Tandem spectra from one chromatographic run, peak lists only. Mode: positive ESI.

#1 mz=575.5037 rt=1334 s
        M/Z rel. int. %
    134.998          21
    137.056          12
    144.968           8
    147.008          16
    149.010          22
    151.004           8
    161.023          20
    163.006          23
    165.122           8
    173.179           8
    175.063          29
    177.108          16
    189.050          12
    191.069           9
    219.104          10
    221.102           9
    237.088          19
    239.082          35
    245.131          38
    249.087           8
    263.130          88
    265.194          20
    301.248          13
    313.223          43
    319.217         100
    339.256          12
    501.397          31
    519.520           9

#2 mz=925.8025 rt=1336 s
        M/Z rel. int. %
    313.190           6
    339.190           3
    575.469          10
    576.465          13
    577.501          17
    578.451          19
    579.423          13
    580.568           3
    597.399           4
    599.423           4
    600.526           3
    601.501          13
    602.476          15
    603.507          19
    604.599           7
    624.551           7
    625.492          25
    626.545          11
    627.535          18
    628.468           7
    650.511           3
    651.405          19
    652.468           8
    669.513           4
    889.607           7
    890.756           7
    907.618         100
    908.633          79

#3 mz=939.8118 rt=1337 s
        M/Z rel. int. %
    319.235          15
    328.684           5
    489.677           7
    491.378           8
    538.686           8
    551.500           4
    557.770           5
    573.595           9
    575.555         100
    578.541           7
    585.409           4
    599.390          75
    600.317           7
    607.332           6
    611.251           7
    628.637          10
    629.592           5
    631.570          28
    644.829          12
    659.811          20
    669.369          12
    671.316           4
    693.594           4
    740.381          16
    893.596          83
    909.855           5
    911.435          27
    921.743          28

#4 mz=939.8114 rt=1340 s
        M/Z rel. int. %
    393.317           7
    418.496           7
    461.364           4
    516.593           7
    573.406           9
    575.575          83
    577.692           8
    584.711          10
    587.316           7
    599.528          60
    610.583           9
    611.596           9
    626.410           6
    628.536          14
    629.606          28
    630.551          21
    631.674          66
    657.345          24
    660.732          10
    661.624          11
    669.491          20
    717.963           9
    831.762           8
    845.771           7
    893.052           7
    893.642         100
    911.360          24
    921.729          57

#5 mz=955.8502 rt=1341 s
        M/Z rel. int. %
    628.539           4
    630.531          40
    632.445           3
    660.570          13
    920.731           6
    938.706         100

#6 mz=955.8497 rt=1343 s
        M/Z rel. int. %
    628.496           4
    630.522          42
    660.516          12
    920.724           6
    938.692         100

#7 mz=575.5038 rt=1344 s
        M/Z rel. int. %
    132.993          12
    134.994          15
    137.060           8
    146.950          12
    149.005          23
    150.922           8
    159.071           9
    161.023          13
    163.040          28
    175.034          21
    177.018          11
    189.066          15
    203.207           8
    219.065           7
    221.030           9
    235.077           8
    237.098          20
    239.061          30
    245.191          31
    249.038           7
    263.115          73
    265.170          24
    301.226          12
    311.156           7
    313.176          48
    319.216         100
    339.260          12
    501.445          32

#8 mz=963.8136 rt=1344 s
        M/Z rel. int. %
    312.312           2
    313.229           4
    337.313           6
    343.246          28
    347.317           3
    369.176           4
    575.418          48
    577.537           3
    597.646           5
    599.536          15
    601.373           5
    617.685           2
    623.351          17
    625.310           8
    631.716           3
    653.668           5
    654.458          11
    655.608          16
    659.657           4
    677.814           3
    707.250          17
    849.454           3
    917.512         100
    935.366           3

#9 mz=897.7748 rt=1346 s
        M/Z rel. int. %
    269.276           3
    285.259           3
    287.332           2
    311.027           3
    313.126           4
    318.128           2
    362.105           3
    499.406           6
    549.001           3
    550.516           3
    551.033           3
    551.832           2
    552.433           6
    575.458          72
    576.479         100
    578.591          12
    597.449           3
    599.535           6
    600.525           2
    623.533          11
    624.639          19
    626.087           5
    756.647           4
    782.895           2
    796.760           2
    862.704           5
    879.652           5
    880.691          84

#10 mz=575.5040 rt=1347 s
        M/Z rel. int. %
    134.975          14
    137.001           8
    145.004           6
    146.946          12
    149.137          18
    151.004           7
    160.986          18
    163.031          20
    165.010           7
    171.094           6
    175.039          17
    177.135          11
    189.062          13
    213.202           8
    219.225           6
    221.109           7
    237.101          17
    239.041          25
    245.153          23
    249.092           9
    263.142          71
    265.181          20
    301.168          12
    313.214          40
    319.186         100
    339.243          12
    483.391           6
    501.403          29

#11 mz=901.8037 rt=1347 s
        M/Z rel. int. %
    575.440           4
    576.434           3
    577.477           6
    578.530           5
    579.468           5
    597.395          15
    599.442           8
    600.483          15
    601.496          31
    602.509          20
    603.457          23
    604.487           4
    605.560           3
    619.410           2
    621.425           8
    626.510           2
    627.490           5
    645.384          18
    647.429           2
    865.636           8
    882.964           4
    883.629         100
    884.655          19

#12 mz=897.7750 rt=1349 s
        M/Z rel. int. %
    281.052           4
    408.231          13
    549.413           4
    573.645          22
    575.417         100
    576.612          75
    577.666          11
    578.565          19
    599.611          12
    623.550          11
    624.428          13
    625.419           4
    880.265          21
    880.922          46

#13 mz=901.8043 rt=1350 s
        M/Z rel. int. %
    575.436           5
    576.356           3
    577.487           7
    578.474           6
    579.486           8
    597.436          16
    599.487           7
    600.525          20
    601.535          36
    602.498          20
    603.489          25
    604.492           6
    605.555           3
    619.464           3
    621.440          11
    626.447           5
    627.469           6
    645.432          21
    647.547           2
    865.603           8
    883.572         100
    884.487          28

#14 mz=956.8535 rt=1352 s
        M/Z rel. int. %
    628.454           2
    629.564           4
    630.537          28
    631.546          29
    660.549           7
    661.539           7
    920.859           2
    921.717           6
    938.756          34
    939.714         100

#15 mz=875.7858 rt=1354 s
        M/Z rel. int. %
    573.482           2
    574.494           7
    575.475          36
    576.490          23
    577.467          38
    578.474           8
    579.486           4
    599.457           6
    600.526          17
    601.474          54
    602.485          13
    603.494           9
    839.637           9
    857.610         100
    858.613          16

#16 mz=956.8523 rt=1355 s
        M/Z rel. int. %
    628.511           4
    629.563           5
    630.516          43
    631.519          25
    632.537           3
    660.556          11
    661.600           7
    920.685           5
    921.684           5
    938.767          79
    939.715         100

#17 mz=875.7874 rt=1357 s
        M/Z rel. int. %
    313.207           3
    573.493           3
    574.511           8
    575.449          54
    576.463          50
    577.479          53
    578.466          35
    579.479           4
    599.389           4
    600.492          23
    601.488          86
    602.480          65
    603.488          11
    604.517           7
    839.534           8
    840.693          12
    857.600          88
    858.566         100

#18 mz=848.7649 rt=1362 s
        M/Z rel. int. %
    313.306           3
    547.572           5
    548.504          11
    549.424          42
    550.400          24
    551.450          32
    573.511          14
    574.514          43
    575.484         100
    576.450          31
    577.443          44
    578.468           2
    579.478           2
    601.398           3
    602.425           9
    603.413           9
    812.626           3
    813.603           4
    830.506          18
    831.551          33

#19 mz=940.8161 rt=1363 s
        M/Z rel. int. %
    318.051           7
    531.319          13
    550.508           8
    551.497           8
    575.583          36
    576.487          69
    578.766          11
    593.775           8
    600.627          16
    629.690          26
    631.216           9
    631.956          14
    632.637          12
    638.319           8
    642.636           4
    658.500           7
    659.500          14
    660.452          15
    661.633          25
    662.782          11
    683.309           9
    684.633          16
    786.267          24
    872.404          10
    879.230          10
    894.579         100
    897.499           9
    922.705          32

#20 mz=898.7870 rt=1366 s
        M/Z rel. int. %
    287.111           3
    575.460          10
    577.417          23
    599.459          33
    601.468          36
    603.456           6
    625.432          11
    863.588           8
    881.561         100

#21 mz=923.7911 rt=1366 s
        M/Z rel. int. %
    283.248           3
    293.279           6
    294.174           3
    295.066           2
    311.134           9
    312.221           8
    313.205           5
    339.344           3
    558.568           3
    575.374           9
    576.497          22
    577.469          68
    578.474         100
    601.362           3
    602.352           4
    623.404           5
    624.420          11
    625.462           3
    649.584           6
    650.490          21
    888.808           4
    906.096           3
    906.645          42

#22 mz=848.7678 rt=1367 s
        M/Z rel. int. %
    548.454           3
    549.444          37
    550.441           9
    551.438          30
    573.445           3
    574.447          14
    575.447         100
    576.486           9
    577.428          39
    602.553           3
    603.439           7
    813.669           3
    830.668           4
    831.514          25

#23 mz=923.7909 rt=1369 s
        M/Z rel. int. %
    265.245           2
    293.241           7
    294.223           3
    311.129          13
    312.180           5
    313.201           4
    314.125           2
    339.326           5
    575.432          14
    576.491          16
    577.418         100
    578.473          91
    601.507           2
    602.435           3
    623.396           8
    624.374           8
    649.406          15
    650.465          15
    888.820           4
    905.644          18
    906.642          42

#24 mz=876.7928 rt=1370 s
        M/Z rel. int. %
    313.283           2
    574.479           2
    575.497          32
    576.478          63
    577.480          32
    578.467          52
    579.495           7
    600.703           4
    601.496          47
    602.478         100
    603.475          15
    604.490           8
    840.628          13
    841.754           2
    857.789           3
    858.612          90
    859.662          16

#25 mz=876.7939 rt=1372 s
        M/Z rel. int. %
    313.239           3
    575.479          31
    576.489          63
    577.472          28
    578.482          50
    579.519           2
    601.506          47
    602.494         100
    603.490           7
    604.497           9
    840.603          14
    858.613          83
    859.593           5

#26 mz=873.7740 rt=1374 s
        M/Z rel. int. %
    261.193           4
    313.282           3
    551.437           5
    573.391          18
    574.426           9
    575.488          54
    576.493          20
    577.486          23
    578.495           8
    599.455          57
    600.453          26
    601.457          18
    602.432           6
    837.623          10
    838.700           8
    855.541         100
    856.492          86

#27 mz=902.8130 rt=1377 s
        M/Z rel. int. %
    576.488           3
    577.556           3
    578.477           6
    579.494           4
    580.505           3
    599.550           3
    600.527           6
    601.476          45
    602.487          86
    603.510          23
    604.460          32
    605.447           4
    627.523           5
    628.468           7
    629.517           2
    630.513           2
    866.667          12
    884.644         100
    885.666          11

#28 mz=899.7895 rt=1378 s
        M/Z rel. int. %
    287.243           3
    339.295           3
    575.453           5
    576.503           9
    577.443          32
    578.441          36
    599.463          16
    600.495          19
    601.459           9
    602.460          12
    603.535           2
    604.473           2
    625.460           9
    626.435          15
    627.615           5
    864.778           8
    881.471           7
    882.552         100
    883.136           3

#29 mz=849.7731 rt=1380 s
        M/Z rel. int. %
    549.430          17
    550.394          32
    551.561          18
    552.427          33
    574.901           2
    575.441          48
    576.451         100
    577.449          12
    578.470          34
    603.415           4
    604.378           2
    814.725           3
    832.474          16

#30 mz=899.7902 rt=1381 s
        M/Z rel. int. %
    269.338           4
    270.184           2
    280.946           4
    287.209           4
    338.274           2
    552.414           5
    575.540           3
    576.427           7
    577.467          27
    578.396          52
    599.590          16
    600.581          10
    601.421          13
    602.695           7
    604.563           8
    625.414           4
    626.169          11
    626.689          10
    628.436           3
    654.781           4
    670.250           2
    798.833           2
    864.797           8
    881.696           5
    882.585         100

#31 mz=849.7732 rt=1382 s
        M/Z rel. int. %
    549.488          23
    550.438          30
    551.516          23
    552.490          31
    575.474          61
    576.438         100
    577.436          21
    578.470          41
    603.359           3
    604.478           7
    814.727           3
    832.006           4
    832.661          13

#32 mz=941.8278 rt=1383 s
        M/Z rel. int. %
    367.406           2
    575.483          76
    577.559          50
    587.415           3
    601.493          92
    603.589           2
    613.593           2
    631.541           7
    633.228           3
    657.536           3
    659.577          10
    661.343           4
    671.551           9
    685.453          15
    895.612         100
    913.488          23

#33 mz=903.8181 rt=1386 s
        M/Z rel. int. %
    327.260           4
    339.248           5
    576.562           3
    577.433          10
    578.567           4
    579.487           6
    597.366           6
    599.439          47
    600.405           4
    601.497          27
    602.495          70
    603.457          83
    604.479          37
    605.505          31
    606.454           4
    619.547           3
    621.441          41
    623.411           9
    625.479           5
    627.584           3
    628.474           6
    629.527          11
    647.561          62
    867.549          13
    868.556           3
    885.590         100
    886.162          14
    886.853          11

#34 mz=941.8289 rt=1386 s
        M/Z rel. int. %
    319.321           2
    351.373           5
    575.398          56
    577.394          44
    601.379          60
    613.630           3
    631.386           4
    633.643           2
    659.554           9
    661.589           3
    685.580          16
    895.539         100
    913.564          14
    914.068           5
    924.537           4

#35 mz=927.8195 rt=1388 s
        M/Z rel. int. %
    577.541           5
    578.427           5
    579.275           4
    599.380           4
    600.356           7
    601.579           4
    602.506           5
    604.608          10
    605.543           7
    606.610           6
    625.519           4
    627.542           7
    628.483          16
    629.617           9
    630.599          13
    645.591           3
    654.542           6
    892.784          10
    909.466           5
    910.630         100

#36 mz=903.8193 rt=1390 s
        M/Z rel. int. %
    313.255           3
    327.225           3
    339.309           6
    576.454           2
    577.456          16
    578.553           6
    579.486           6
    580.557           3
    597.464           3
    599.420          46
    600.405           3
    601.454          20
    602.516          66
    603.491          78
    604.470          31
    605.521          24
    606.498           4
    621.409          35
    623.496           4
    625.564           5
    628.488           4
    629.528          13
    630.532           3
    631.583           3
    647.426          61
    867.577          12
    885.592         100
    886.659          23

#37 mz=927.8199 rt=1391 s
        M/Z rel. int. %
    314.266           3
    339.293           3
    577.536          12
    578.518          10
    579.624           5
    599.409           7
    600.444           9
    601.505           7
    602.582           4
    603.534           7
    604.463          10
    605.498          10
    606.574           5
    625.593           4
    626.439           6
    627.445          19
    628.543          15
    629.502          11
    630.472          10
    632.368           2
    652.519           3
    653.464           9
    654.534           9
    671.518           2
    891.507           4
    892.819           7
    909.630          62
    910.613         100

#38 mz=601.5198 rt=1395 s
        M/Z rel. int. %
    144.947           8
    147.103          10
    149.031          20
    150.979           9
    161.010          18
    163.132          23
    175.016          20
    177.051          12
    185.090           7
    189.068          10
    191.075           8
    199.176           8
    203.096           7
    245.158          29
    247.259          21
    249.114          10
    263.135          61
    265.190          81
    301.230          13
    313.229           7
    319.187         100
    321.348          16
    335.200           8
    337.255          25
    339.249          46
    509.362          18
    527.441          52
    545.430          29

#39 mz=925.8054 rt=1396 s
        M/Z rel. int. %
    269.174           4
    287.213           7
    295.258           3
    313.156           9
    314.324           4
    339.228           4
    575.494           5
    576.454           4
    577.487          43
    578.479          36
    579.397           4
    580.477           4
    601.582           2
    602.579           3
    603.500          47
    604.528          43
    605.566           4
    623.531           6
    624.512           7
    625.485          12
    626.525          18
    627.552           4
    628.483           4
    651.447          17
    652.443          12
    890.668           8
    907.652          28
    908.618         100

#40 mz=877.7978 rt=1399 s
        M/Z rel. int. %
    573.571           3
    575.454           6
    576.444          26
    577.453          58
    578.463          70
    579.522          35
    580.520          23
    597.443           3
    601.599           7
    602.480          25
    603.518          79
    604.455          59
    605.601           5
    606.574           3
    621.453           6
    842.637           9
    860.580         100

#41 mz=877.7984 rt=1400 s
        M/Z rel. int. %
    265.249           2
    573.487           3
    574.997           2
    575.518           8
    576.440          38
    577.400          68
    578.482         100
    579.500          52
    580.470          32
    597.476           3
    601.587           7
    602.491          36
    603.479          88
    604.447          76
    605.514           6
    606.573           6
    621.506           9
    649.776           2
    842.694          14
    859.889           6
    860.587          98

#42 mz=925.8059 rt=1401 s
        M/Z rel. int. %
    269.238           3
    287.217           3
    313.156           7
    314.317           8
    339.292           7
    340.328           5
    551.373           2
    575.508           3
    576.750           4
    577.384          63
    578.438          87
    579.507           3
    580.422           4
    601.745           4
    603.497          26
    604.505          57
    606.428           2
    623.471           3
    624.329           9
    625.319          10
    626.423          19
    628.321           5
    651.472           6
    652.417          26
    838.825           2
    890.740           4
    907.661          10
    908.567         100

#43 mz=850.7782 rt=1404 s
        M/Z rel. int. %
    549.449          18
    550.474          33
    551.479          20
    552.436          28
    553.468           3
    575.488          45
    576.477         100
    577.450          28
    578.418          34
    579.457           5
    604.442           5
    832.541          18
    833.537           3

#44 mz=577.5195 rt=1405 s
        M/Z rel. int. %
    134.989          16
    136.949           6
    147.004           4
    149.028          14
    150.985          11
    163.041          12
    165.015           9
    175.044           5
    177.056           6
    191.136           5
    221.093           5
    237.143           6
    238.180           4
    239.070          32
    245.136           5
    246.215           7
    247.154          30
    263.127          13
    264.146          13
    265.131         100
    266.166           5
    313.205          32
    314.209           8
    319.237          15
    320.239          22
    321.212          20
    502.414           7
    503.377          13

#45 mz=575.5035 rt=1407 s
        M/Z rel. int. %
    132.967           7
    134.979          13
    136.989           7
    147.017          11
    149.018          18
    150.935           9
    161.019          14
    163.003          17
    164.992           7
    175.046          18
    177.075          12
    189.053          13
    219.181           8
    237.123          22
    239.022          22
    245.145          30
    247.238           7
    249.125           7
    263.133          71
    265.175          19
    301.198          11
    311.217           8
    313.232          50
    319.198         100
    321.188           7
    339.195          12
    483.470           9
    501.541          22

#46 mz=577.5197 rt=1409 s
        M/Z rel. int. %
    134.971          14
    136.999          10
    149.008          20
    150.987          10
    161.013           5
    163.029          11
    164.134           5
    165.073           7
    177.058           7
    221.061           5
    237.108           6
    238.199           6
    239.080          34
    245.198           8
    246.210           6
    247.153          33
    263.170          14
    264.166          12
    265.172         100
    266.151           5
    297.187           7
    313.211          31
    314.216           9
    319.216          16
    320.217          25
    321.240          18
    502.444           6
    503.385          15

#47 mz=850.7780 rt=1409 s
        M/Z rel. int. %
    549.479          14
    550.465          29
    551.477          26
    552.474          28
    553.471           8
    575.431          36
    576.430         100
    577.443          48
    578.462          29
    579.450           9
    604.493           5
    832.563          13
    833.660           6

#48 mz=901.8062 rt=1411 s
        M/Z rel. int. %
    339.291           3
    575.446           4
    577.515           5
    578.499           4
    599.429           5
    600.369           3
    601.432         100
    602.443          59
    603.504          36
    604.464          21
    627.426          11
    628.461           5
    865.678           8
    866.640           7
    883.647          49
    884.652          57

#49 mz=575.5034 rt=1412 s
        M/Z rel. int. %
    134.966          14
    136.991           6
    144.963           8
    146.990          10
    149.025          20
    150.965           7
    161.021          13
    163.002          21
    165.010           7
    175.056          18
    177.142          12
    189.127          10
    219.219           8
    221.078           8
    237.128          13
    239.030          24
    245.152          30
    247.169           8
    263.147          68
    265.135          18
    301.177          12
    311.187           7
    313.218          59
    319.209         100
    335.321           7
    339.231          16
    483.427           9
    501.433          30

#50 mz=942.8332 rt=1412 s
        M/Z rel. int. %
    319.133          10
    319.951           5
    358.227           2
    575.521          35
    576.619          32
    577.556          10
    578.371          49
    601.457          12
    602.561          59
    604.370           4
    630.961           3
    659.493           3
    660.455           4
    678.500           2
    686.597           9
    854.323           2
    896.539         100
    914.461          13

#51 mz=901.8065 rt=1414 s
        M/Z rel. int. %
    339.209           3
    575.406           4
    577.457           8
    578.490           3
    599.513           7
    600.497           3
    601.478         100
    602.518          35
    603.485          38
    604.469          15
    627.435          12
    628.439           4
    865.555           9
    866.596           6
    883.679          64
    884.666          36

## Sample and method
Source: Mus musculus
Mass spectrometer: LTQ-FT Thermo Scientific
Preparation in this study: Lipid droplets isolated from mouse liver, lipids extracted, diluted 1:50 for TG and 1:3 for phospholipids; reverse-phase C18 UHPLC (Hypersil GOLD) with positive ESI on LTQ-FT Ultra.
Treatment: fed normal chow diet
Material: hepatocyte lipid droplets
Method: TG positive mode LC-MS, LTQ ion trap
Genotype: wild type
Study: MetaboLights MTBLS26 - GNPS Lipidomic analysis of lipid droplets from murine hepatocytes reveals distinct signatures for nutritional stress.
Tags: murine
Repository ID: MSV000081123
